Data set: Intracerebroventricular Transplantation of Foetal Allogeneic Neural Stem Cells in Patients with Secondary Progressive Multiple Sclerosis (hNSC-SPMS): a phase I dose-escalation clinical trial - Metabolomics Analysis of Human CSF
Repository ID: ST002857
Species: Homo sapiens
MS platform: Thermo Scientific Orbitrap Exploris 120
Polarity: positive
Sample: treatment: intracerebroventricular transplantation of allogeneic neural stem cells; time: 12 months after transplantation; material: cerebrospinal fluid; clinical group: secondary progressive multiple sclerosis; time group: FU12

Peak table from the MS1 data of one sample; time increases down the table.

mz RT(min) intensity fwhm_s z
539.145 2.02 1.1e5 8 -
297.167 2.02 8.9e4 2 -
100.112 2.02 8.4e4 11 -
428.771 2.02 6.9e4 5 -
781.620 2.02 6.2e4 6 -
370.811 2.02 5.1e4 4 -
293.196 2.02 6.9e5 1 -
145.076 2.02 3.5e5 1 -
420.258 2.02 3.4e5 9 -
777.233 2.02 2.1e5 17 -
137.107 2.02 1.2e5 2 -
241.144 2.02 1.2e5 4 -
718.595 2.02 1.1e5 9 -
245.211 2.02 8.2e4 4 -
392.288 2.02 8.2e4 5 -
779.232 2.02 7.8e4 6 -
158.964 2.02 7.4e4 5 -
251.201 2.02 7.1e4 2 -
99.014 2.03 6.5e5 3 -
186.131 2.03 3.5e5 6 -
785.529 2.03 2.2e5 8 -
263.125 2.03 1.7e5 2 -
433.772 2.03 1.4e5 8 -
799.039 2.03 1.1e5 8 -
111.024 2.03 8.7e4 2 -
812.047 2.03 7.4e4 6 2
668.178 2.03 5.5e4 8 -
158.081 2.03 5.3e4 4 -
742.575 2.03 2.5e5 13 -
145.979 2.03 2.1e5 16 -
793.594 2.03 1.4e5 11 -
112.520 2.03 8.9e4 6 -
813.054 2.03 8.1e4 7 2
833.538 2.03 7.6e4 3 -
916.527 2.03 6.5e4 2 -
230.248 2.04 5.3e5 1 -
223.097 2.04 3.1e5 1 -
181.086 2.04 2.3e5 1 -
405.750 2.04 2.0e5 9 -
786.539 2.04 2.0e5 11 1
